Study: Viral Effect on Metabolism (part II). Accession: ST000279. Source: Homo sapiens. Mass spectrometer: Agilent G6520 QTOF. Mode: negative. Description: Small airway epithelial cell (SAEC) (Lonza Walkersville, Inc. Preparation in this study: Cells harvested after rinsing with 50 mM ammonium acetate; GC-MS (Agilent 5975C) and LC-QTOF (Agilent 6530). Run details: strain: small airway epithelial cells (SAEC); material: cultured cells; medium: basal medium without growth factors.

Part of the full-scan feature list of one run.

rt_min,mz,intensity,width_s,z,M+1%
12.29,132.999,8.3e2,6,-,-
12.29,511.292,8.2e2,8,-,-
12.29,430.250,7.6e2,29,-,-
12.30,180.993,1.6e3,28,-,-
12.30,444.243,8.3e2,28,-,-
12.30,501.266,8.1e2,12,-,-
12.30,662.371,7.7e2,61,-,-
12.34,460.292,7.9e2,12,-,-
12.34,418.258,7.8e2,10,-,-
12.34,155.947,7.7e2,17,-,-
12.34,114.927,7.5e2,37,-,-
12.35,262.074,1.1e3,68,-,-
12.35,511.313,7.8e2,8,-,-
12.37,463.289,1.1e3,21,-,-
12.37,446.257,9.7e2,18,-,-
12.37,388.131,8.7e2,11,-,-
12.37,755.462,7.9e2,15,-,-
12.39,330.978,1.2e3,11,-,-
12.39,194.982,9.6e2,6,-,-
12.39,485.267,7.6e2,15,-,-
12.40,173.958,1.6e3,35,-,-
12.40,215.036,1.0e3,67,-,-
12.42,192.069,1.5e3,24,-,-
12.42,417.272,1.1e3,8,-,-
12.42,263.041,9.5e2,29,-,-
12.42,82.976,8.1e2,19,-,-
12.42,213.185,7.7e2,24,-,-
12.44,430.242,7.9e2,8,-,-
12.45,116.998,1.0e3,17,-,-
12.45,391.246,8.6e2,12,-,-
12.47,515.294,1.3e3,21,-,-
12.47,253.217,1.1e3,85,-,-
12.47,351.092,1.1e3,14,-,-
12.47,511.300,9.4e2,10,-,-
12.47,462.277,8.0e2,29,-,-
12.49,156.948,1.1e3,49,-,-
12.49,635.354,9.6e2,12,-,-
12.49,474.271,9.4e2,7,-,-
12.49,388.138,8.6e2,23,-,-
12.49,503.290,8.3e2,9,-,-
12.50,470.254,1.6e3,59,-,-
12.52,475.299,1.3e3,32,-,-
12.52,155.945,9.4e2,5,-,-
12.52,244.904,9.3e2,21,-,-
12.54,230.989,1.6e3,42,-,-
12.54,220.065,1.4e3,200,-,-
12.54,253.070,1.0e3,19,-,-
12.54,258.922,1.0e3,35,-,-
12.54,445.269,8.4e2,13,-,-
12.54,430.248,7.7e2,13,-,-
12.55,330.982,1.3e3,8,-,-
12.57,583.343,1.0e3,34,-,-
12.59,327.016,1.1e3,67,-,-
12.60,180.990,1.6e3,19,-,-
12.60,414.252,1.5e3,143,-,-
12.60,637.355,8.4e2,23,-,-
12.62,592.331,8.9e2,15,-,-
12.62,394.973,8.8e2,23,-,-
12.62,254.027,7.7e2,14,-,-
12.64,391.241,1.0e3,6,-,-
12.64,262.074,1.0e3,18,-,-
12.65,261.128,9.4e2,30,-,-
12.65,583.348,9.2e2,23,-,-
12.65,474.277,9.0e2,10,-,-
12.67,540.312,9.4e2,21,-,-
12.67,529.285,9.3e2,52,-,-
12.67,450.300,7.6e2,11,-,-
12.69,180.994,1.3e3,26,-,-
12.69,540.316,9.4e2,21,-,-
12.69,517.280,8.2e2,6,-,-
12.69,516.288,7.8e2,12,-,-
12.70,337.232,1.0e3,25,-,-
12.70,248.053,7.6e2,8,-,-
12.72,476.328,1.3e3,49,-,-
12.72,361.189,9.7e2,27,-,-
12.72,457.291,7.6e2,17,-,-
12.74,263.041,8.6e2,8,-,-
12.74,394.977,7.8e2,8,-,-
12.75,495.273,9.4e2,35,-,-
12.75,244.907,8.3e2,9,-,-
12.75,538.323,7.7e2,28,-,-
12.77,489.286,1.6e3,51,-,-
12.77,196.995,1.5e3,80,-,-
12.77,417.267,1.3e3,12,-,-
12.77,497.276,1.2e3,120,-,-
12.77,486.248,8.3e2,24,-,-
12.77,327.013,8.2e2,11,-,-
12.79,418.250,1.3e3,17,-,-
12.79,609.355,1.2e3,49,-,-
12.79,365.239,1.1e3,12,-,-
12.79,341.031,8.1e2,20,-,-
12.79,210.915,7.9e2,7,-,-
12.82,463.293,1.5e3,11,-,-
12.82,334.143,1.1e3,128,-,-
12.82,388.131,1.0e3,33,-,-
12.82,291.103,9.4e2,7,-,-
12.82,499.281,8.1e2,5,-,-
12.84,513.289,1.2e3,55,-,-
12.87,474.270,7.8e2,6,-,-
12.89,116.998,8.7e2,29,-,-
12.89,603.347,8.0e2,38,-,-
12.92,448.268,1.3e3,42,-,-
12.92,263.044,1.0e3,11,-,-
12.92,351.094,1.0e3,86,-,-
12.92,495.270,9.3e2,35,-,-
12.94,262.074,1.2e3,19,-,-
12.94,474.278,1.0e3,11,-,-
12.95,258.922,1.3e3,9,-,-
12.95,337.235,1.0e3,9,-,-
12.95,540.308,9.2e2,7,-,-
12.95,365.110,8.1e2,10,-,-
12.95,637.344,7.5e2,13,-,-
12.97,258.920,1.3e3,34,-,-
12.97,261.129,1.1e3,11,-,-
12.97,511.300,7.7e2,20,-,-
12.99,365.233,1.1e3,17,-,-
12.99,430.969,1.0e3,6,-,-
13.00,490.286,8.8e2,12,-,-
13.00,178.983,7.5e2,22,-,-
13.02,339.033,1.5e3,97,-,-
13.02,318.148,1.1e3,62,-,-
13.02,462.282,8.7e2,13,-,-
13.02,621.356,8.0e2,14,-,-
13.02,501.263,7.6e2,7,-,-
13.04,485.258,7.5e2,9,-,-
13.05,517.285,1.1e3,23,-,-
13.05,665.340,9.6e2,10,-,-
13.05,624.399,8.3e2,45,-,-
13.07,635.362,1.0e3,25,-,-
13.07,446.259,8.9e2,10,-,-
13.07,257.049,8.7e2,14,-,-
13.07,420.254,7.9e2,10,-,-
13.07,456.258,7.9e2,28,-,-
13.09,205.053,1.3e3,124,-,-
13.09,605.998,1.3e3,28,-,-
13.09,337.232,9.7e2,131,-,-
13.09,276.050,9.5e2,15,-,-
13.09,516.289,8.3e2,18,-,-
13.10,663.337,1.6e3,12,1,48
13.10,707.048,1.1e3,11,-,-
13.10,728.041,9.6e2,15,-,-
13.10,263.038,9.0e2,20,-,-
13.10,756.025,7.8e2,12,-,-
13.12,426.021,1.4e3,10,-,-
13.12,635.355,1.2e3,11,-,-
13.12,725.072,1.0e3,13,-,-
13.12,447.999,9.1e2,6,-,-
13.12,490.302,8.8e2,7,-,-
13.14,517.279,1.0e3,12,1,52
13.14,746.054,9.3e2,15,1,36
13.14,530.301,8.0e2,27,-,-
13.15,408.011,1.7e3,13,-,-
13.15,740.046,1.7e3,16,1,36
13.15,720.057,1.3e3,13,-,-
13.15,993.657,1.2e3,8,2,79
13.15,583.350,1.1e3,25,-,-
13.15,388.134,8.3e2,17,-,-
13.17,744.019,1.3e3,18,1,48
13.17,503.276,1.2e3,38,-,-
13.17,599.989,1.1e3,16,-,-
13.17,541.265,9.7e2,11,-,-
13.17,762.034,9.4e2,16,-,-
13.17,448.003,9.3e2,10,-,-
13.17,513.284,9.0e2,18,-,-
13.17,562.244,8.6e2,8,-,-
13.17,756.017,8.5e2,16,-,-
13.17,644.029,8.3e2,11,-,-
13.19,723.042,1.3e3,13,-,-
13.19,576.027,1.0e3,12,-,-
13.19,330.980,9.7e2,9,-,-
13.19,272.955,8.6e2,14,-,-
13.19,444.246,8.1e2,35,-,-
13.20,565.323,9.1e2,48,-,-
13.20,346.064,8.5e2,10,-,-
13.20,394.976,7.5e2,22,-,-
13.22,462.275,8.2e2,15,-,-
13.24,488.282,1.7e3,44,-,-
13.24,414.249,1.2e3,11,-,-
13.25,361.185,7.6e2,18,-,-
13.27,432.264,1.7e3,90,-,-
13.29,430.973,8.3e2,43,-,-
13.29,516.294,8.0e2,12,-,-
13.30,515.293,1.4e3,56,-,-
13.30,780.028,1.2e3,140,-,-
13.32,417.270,1.4e3,102,-,-
13.32,448.269,1.4e3,40,-,-
13.34,174.957,1.5e3,73,-,-
13.34,406.246,9.4e2,53,-,-
13.34,286.048,8.2e2,12,-,-
13.35,475.299,1.7e3,51,-,-
13.35,404.232,1.1e3,96,-,-
13.35,563.344,9.3e2,23,-,-
13.37,391.246,1.3e3,37,-,-
13.39,544.307,8.1e2,11,-,-
13.39,178.984,8.0e2,24,-,-
13.39,706.999,7.9e2,18,-,-
13.40,220.887,1.7e3,160,-,-
13.40,583.353,1.2e3,17,-,-
13.40,450.310,1.1e3,59,-,-
13.40,430.249,8.6e2,56,-,-
13.40,276.053,8.0e2,8,-,-
13.42,463.285,1.6e3,66,-,-
13.42,445.275,9.5e2,14,-,-
13.42,474.267,9.3e2,13,-,-
13.44,490.289,8.9e2,7,-,-
13.44,502.258,8.4e2,14,-,-
13.45,591.335,1.4e3,115,-,-
13.45,330.983,1.4e3,51,-,-
13.45,388.139,8.3e2,8,-,-
13.47,635.361,1.1e3,33,1,52
13.47,513.288,1.1e3,46,-,-
13.47,688.386,7.6e2,48,-,-
13.49,700.057,1.1e3,13,1,36
13.50,460.308,1.0e3,15,-,-
13.50,529.283,1.0e3,17,-,-
13.52,583.343,1.0e3,8,-,-
13.52,261.127,9.4e2,27,-,-
13.52,248.048,8.7e2,15,-,-
13.54,497.277,1.2e3,76,-,-
13.54,501.261,8.4e2,23,-,-
13.54,130.997,8.4e2,16,-,-
13.55,418.252,1.2e3,50,-,-
13.55,488.286,1.2e3,7,-,-
13.55,208.934,8.0e2,17,-,-
13.55,490.297,7.9e2,9,-,-
13.57,503.281,9.8e2,23,-,-
13.57,477.326,8.5e2,6,-,-
13.59,599.377,1.4e3,81,-,-
13.59,194.938,1.3e3,105,-,-
13.59,462.276,8.8e2,6,-,-
13.59,263.105,8.7e2,30,-,-
13.60,665.330,1.0e3,31,-,-
13.60,445.283,9.7e2,7,-,-
13.60,563.353,8.2e2,42,-,-
13.60,495.271,7.7e2,14,-,-
13.62,263.041,1.6e3,30,-,-
13.62,176.979,7.8e2,5,-,-
13.64,339.036,1.2e3,9,-,-
13.64,662.366,1.0e3,15,-,-
13.65,304.169,1.3e3,175,-,-
13.67,262.075,1.0e3,27,-,-
13.67,404.232,9.8e2,26,-,-
13.67,564.347,8.7e2,73,-,-
13.69,209.069,1.5e3,132,-,-
13.69,317.093,8.1e2,44,-,-
13.70,432.265,1.7e3,78,-,-
13.70,463.290,1.6e3,20,-,-
13.70,248.045,8.5e2,27,-,-
13.70,215.034,7.6e2,34,-,-
13.72,196.993,1.6e3,12,-,-
13.72,291.101,1.4e3,186,-,-
13.72,318.148,9.0e2,31,-,-
13.72,625.389,8.9e2,13,-,-
13.74,180.993,1.0e3,6,-,-
13.74,210.916,8.1e2,11,-,-
13.75,592.327,9.6e2,82,-,-
13.75,517.279,8.8e2,8,-,-
13.75,254.024,7.5e2,8,-,-
13.77,462.284,9.8e2,14,-,-
13.77,406.243,9.0e2,14,-,-
13.77,565.323,8.6e2,35,-,-
13.79,230.989,1.6e3,41,-,-
13.79,472.257,1.0e3,17,-,-
13.79,217.101,8.0e2,38,-,-
13.79,361.188,8.0e2,51,-,-
13.80,450.310,1.2e3,68,1,40
13.80,263.039,1.0e3,12,-,-
13.80,457.286,8.4e2,55,-,-
13.80,495.278,7.6e2,13,-,-
13.82,474.276,1.1e3,20,-,-
13.82,662.374,8.3e2,23,-,-
13.85,345.088,1.2e3,25,-,-
13.85,341.030,8.5e2,63,-,-
13.85,312.984,7.7e2,19,-,-
13.85,135.970,7.6e2,19,-,-
13.85,415.271,7.5e2,36,-,-
13.87,388.132,1.1e3,48,-,-
13.87,517.286,1.0e3,40,-,-
13.89,116.999,8.1e2,46,-,-
13.90,463.294,1.6e3,14,-,-
13.90,365.235,1.3e3,11,-,-
13.90,608.383,1.2e3,203,-,-
13.90,261.128,1.1e3,88,-,-
13.90,262.075,1.0e3,9,-,-
13.90,351.095,9.8e2,56,-,-
13.92,330.985,1.6e3,77,-,-
13.92,475.299,1.4e3,32,-,-
13.92,418.250,1.0e3,4,-,-
13.94,470.255,1.3e3,48,-,-
13.94,275.105,1.2e3,124,-,-
13.95,591.336,1.4e3,145,-,-
13.95,180.990,1.1e3,11,-,-
13.95,444.242,8.4e2,12,-,-
13.95,134.972,7.6e2,18,-,-
13.97,463.288,1.7e3,99,-,-
13.97,254.020,1.1e3,12,-,-
13.97,352.042,9.1e2,7,-,-
13.99,365.107,7.8e2,16,-,-
14.00,515.294,1.5e3,39,-,-
14.00,472.255,1.1e3,45,-,-
14.00,503.282,9.0e2,15,-,-
14.00,178.982,7.9e2,17,-,-
14.02,624.405,1.1e3,67,-,-
14.02,470.249,9.3e2,10,-,-
14.02,195.030,9.1e2,20,-,-
14.02,334.146,8.4e2,12,-,-
14.02,529.284,8.1e2,22,-,-
14.02,194.977,7.9e2,16,-,-
14.02,664.339,7.8e2,13,-,-
14.02,593.321,7.7e2,16,-,-
14.02,499.284,7.5e2,7,-,-
14.05,609.354,1.6e3,74,-,-
14.05,60.994,9.8e2,99,-,-
14.05,603.347,7.6e2,75,-,-
14.07,230.991,1.3e3,10,-,-
14.07,263.042,1.1e3,6,-,-
14.07,192.069,1.1e3,56,-,-
14.07,194.981,9.4e2,22,-,-
14.07,210.921,8.1e2,5,-,-
14.09,262.076,1.0e3,57,-,-
14.09,516.298,7.8e2,18,-,-
14.10,445.278,1.0e3,9,-,-
14.10,391.253,1.0e3,10,-,-
14.10,234.921,8.4e2,16,-,-
14.10,419.258,8.1e2,7,-,-
14.10,318.259,7.7e2,20,-,-
14.12,156.947,1.3e3,51,-,-
14.12,418.250,1.2e3,15,-,-
14.12,517.285,1.1e3,20,-,-
14.12,499.274,9.1e2,13,-,-
14.12,462.283,8.2e2,15,-,-
14.14,755.457,1.1e3,167,-,-
14.14,436.285,8.2e2,16,-,-
14.14,600.376,7.6e2,37,-,-
14.15,265.147,7.9e2,82,-,-
14.15,485.256,7.9e2,17,-,-
14.17,488.282,1.3e3,58,-,-
14.17,254.025,9.6e2,20,-,-
14.17,490.297,8.8e2,22,-,-
14.17,292.893,7.8e2,27,-,-
14.19,341.029,8.6e2,15,-,-
14.22,391.248,1.3e3,30,-,-
14.22,345.091,1.1e3,16,-,-
14.22,271.080,8.5e2,38,-,-
14.24,583.344,1.4e3,47,-,-
14.24,263.039,1.1e3,11,-,-
14.24,406.247,9.2e2,35,-,-
14.25,365.226,1.7e3,8,-,-
14.25,474.280,9.5e2,7,-,-
14.25,318.147,7.8e2,37,-,-
14.27,365.238,1.2e3,9,-,-
14.29,352.036,1.1e3,32,-,-
14.29,533.258,8.3e2,13,-,-
14.30,471.263,1.4e3,133,-,-
14.30,431.273,9.4e2,20,-,-
14.32,361.187,1.0e3,27,-,-
14.32,516.290,7.5e2,7,-,-
14.34,230.988,1.3e3,6,-,-
14.34,460.308,1.1e3,28,-,-
14.34,276.049,9.5e2,37,-,-
14.34,565.316,8.8e2,14,-,-
14.35,241.217,1.1e3,73,-,-
14.35,423.279,7.6e2,6,-,-
14.37,445.280,9.6e2,5,-,-
14.37,312.989,8.6e2,7,-,-
14.37,263.103,8.4e2,21,-,-
14.39,515.294,1.5e3,64,-,-
14.39,192.072,7.6e2,5,-,-
14.40,637.347,9.9e2,28,-,-
14.40,592.328,9.5e2,83,-,-
14.40,318.262,9.3e2,23,-,-
14.40,444.244,9.1e2,43,-,-
14.40,198.956,8.9e2,42,-,-
14.40,446.262,8.5e2,9,-,-
14.42,180.993,1.2e3,56,-,-
14.42,565.321,9.5e2,4,-,-
14.42,430.248,8.9e2,18,-,-
14.42,495.274,8.6e2,21,-,-
14.42,621.351,7.9e2,21,-,-
14.45,391.249,1.3e3,29,-,-
14.45,263.041,1.2e3,15,-,-
14.47,312.986,8.8e2,33,-,-
14.47,277.055,7.5e2,43,-,-
14.49,134.969,7.9e2,9,-,-
14.50,635.359,1.1e3,63,-,-
14.50,248.047,9.6e2,23,-,-
14.50,565.312,9.0e2,12,1,56
14.50,503.278,8.5e2,5,-,-
14.52,462.278,8.9e2,16,-,-
14.54,513.291,1.1e3,35,-,-
14.54,406.243,1.0e3,9,-,-
14.54,254.021,9.2e2,29,-,-
14.55,195.034,1.1e3,29,-,-
14.55,540.312,1.1e3,87,-,-
14.55,755.453,8.9e2,17,-,-
14.55,409.280,8.0e2,5,-,-
14.55,688.388,7.8e2,74,-,-
14.57,388.132,8.7e2,73,-,-
14.57,477.322,8.0e2,31,-,-
14.59,352.856,7.9e2,12,-,-
